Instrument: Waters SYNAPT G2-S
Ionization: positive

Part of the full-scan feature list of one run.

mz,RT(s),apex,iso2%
124.087,249,5.1e2,-
104.053,249,4.1e2,-
262.164,250,1.3e3,-
150.058,250,9.4e2,-
241.155,250,7.4e2,-
188.128,250,4.7e2,-
166.098,250,4.5e2,-
275.072,250,4.3e2,-
206.102,250,4.3e2,-
330.058,251,1.2e3,-
414.003,251,1.1e3,-
539.020,251,8.7e2,-
114.091,251,6.4e2,-
789.043,251,5.9e2,-
225.123,252,1.5e3,-
330.060,252,1.1e3,-
427.136,252,8.1e2,-
122.071,252,7.0e2,-
473.084,252,5.8e2,-
104.107,252,5.2e2,-
388.939,253,1.7e3,-
444.163,253,1.1e3,-
212.068,253,7.6e2,-
625.848,253,6.8e2,-
427.134,253,6.3e2,-
308.922,253,4.2e2,-
198.053,254,2.2e3,-
462.880,254,1.9e3,-
780.845,254,1.3e3,-
782.848,254,1.1e3,-
307.046,254,7.5e2,-
378.982,254,7.1e2,-
731.751,254,5.1e2,-
193.997,254,4.8e2,-
486.917,254,4.5e2,-
560.856,255,2.3e3,40
715.852,255,2.3e3,55
658.833,255,1.8e3,-
617.877,255,1.6e3,-
421.923,255,1.3e3,-
323.947,255,1.2e3,-
660.831,255,1.1e3,-
392.906,255,9.7e2,-
619.874,255,8.8e2,-
398.890,255,8.0e2,-
760.803,255,6.8e2,-
288.014,255,6.2e2,-
519.899,255,6.0e2,-
571.890,255,5.4e2,-
277.959,255,4.3e2,-
176.875,256,2.2e3,-
179.982,256,9.6e2,-
596.841,256,7.8e2,-
300.913,256,6.9e2,-
610.851,256,5.9e2,-
512.873,256,5.0e2,-
372.827,256,4.8e2,-
683.881,256,4.5e2,-
671.864,256,4.1e2,-
764.733,257,8.5e2,-
482.118,257,8.0e2,-
666.758,258,8.7e2,59
451.112,258,5.7e2,-
265.111,261,1.5e3,-
642.817,261,5.6e2,-
790.799,261,5.1e2,-
568.780,261,4.2e2,-
696.819,262,5.9e2,-
828.771,263,1.6e3,14
140.936,263,6.8e2,-
533.847,264,2.3e3,-
237.919,264,1.3e3,-
337.894,264,4.9e2,-
238.913,265,2.3e3,-
534.843,266,2.1e3,-
730.795,268,8.4e2,-
729.801,268,8.4e2,-
139.942,268,4.8e2,-
333.549,268,4.2e2,-
597.836,270,1.8e3,-
669.864,270,1.1e3,-
695.880,270,9.8e2,-
697.810,270,9.0e2,-
597.905,270,8.4e2,-
499.863,270,8.3e2,-
375.935,270,6.1e2,-
610.846,270,5.7e2,-
178.873,270,5.7e2,-
731.754,270,5.2e2,-
198.052,271,2.2e3,-
562.854,271,2.0e3,-
660.831,271,1.8e3,-
160.097,271,6.2e2,-
378.981,271,6.0e2,-
225.123,271,5.0e2,-
662.829,271,4.6e2,-
723.826,272,1.6e3,-
627.848,272,1.4e3,-
179.982,272,1.2e3,-
790.816,272,7.2e2,-
342.951,272,6.2e2,-
191.983,272,5.9e2,-
293.029,272,5.0e2,-
354.952,272,4.9e2,-
207.996,272,4.6e2,-
257.992,272,4.4e2,-
368.968,273,2.0e3,-
286.121,273,1.9e3,-
264.998,273,1.5e3,-
250.035,273,9.6e2,-
368.899,273,9.2e2,-
815.858,273,8.5e2,-
531.868,273,6.6e2,-
370.966,273,4.4e2,-
338.934,273,4.3e2,-
652.885,275,1.5e3,-
267.110,275,1.4e3,-
182.058,275,1.1e3,-
694.838,275,7.9e2,-
531.939,275,5.3e2,-
262.069,275,4.6e2,-
427.967,275,4.3e2,-
279.109,275,4.3e2,-
326.947,276,1.7e3,-
674.870,276,7.3e2,-
212.079,276,6.7e2,-
739.938,276,6.7e2,35
654.884,276,6.6e2,-
328.946,276,5.3e2,-
188.127,276,5.3e2,-
777.898,276,5.0e2,-
202.939,276,4.6e2,-
837.839,276,4.2e2,-
279.112,276,4.1e2,-
262.164,277,1.4e3,-
511.899,277,7.3e2,-
416.006,277,6.9e2,-
255.133,277,5.4e2,-
817.851,277,5.1e2,-
445.165,277,4.8e2,-
491.914,277,4.7e2,-
276.144,277,4.6e2,-
451.961,278,1.6e3,33
145.050,278,1.5e3,-
378.057,278,7.8e2,-
614.930,278,6.3e2,-
340.102,279,2.1e3,-
163.978,279,1.9e3,-
458.177,279,1.9e3,-
239.139,279,1.5e3,-
164.070,279,1.4e3,-
701.988,279,1.0e3,53
206.102,279,1.0e3,-
501.063,279,8.9e2,-
576.976,279,8.9e2,-
325.139,279,5.3e2,-
136.076,279,4.6e2,-
157.098,279,4.4e2,-
578.972,279,4.3e2,-
304.299,280,2.3e3,-
444.161,280,2.2e3,-
489.916,280,1.3e3,-
288.991,280,1.3e3,-
789.049,280,1.3e3,47
701.992,280,1.1e3,50
240.159,280,9.2e2,-
739.947,280,8.5e2,53
104.070,280,8.2e2,-
705.377,280,7.5e2,-
829.004,280,5.0e2,-
664.034,280,4.2e2,-
251.037,281,1.2e3,-
376.050,281,1.0e3,-
130.050,281,9.2e2,-
285.155,281,7.0e2,-
427.135,281,6.6e2,-
226.144,281,5.9e2,-
341.027,281,4.5e2,-
130.086,282,2.2e3,-
241.154,282,2.1e3,-
144.102,282,2.0e3,-
360.362,282,1.8e3,-
541.019,282,7.1e2,-
148.097,282,6.8e2,-
158.092,282,6.3e2,-
456.162,282,5.2e2,-
270.084,282,4.8e2,-
212.103,282,4.5e2,-
188.091,282,4.1e2,-
228.145,283,1.1e3,-
141.065,283,1.0e3,-
215.118,283,5.9e2,-
245.150,283,5.7e2,-
213.123,283,5.0e2,-
166.072,283,4.1e2,-
311.159,284,1.7e3,-
213.098,284,1.4e3,-
227.043,284,1.0e3,-
293.063,284,1.0e3,-
337.088,284,9.9e2,-
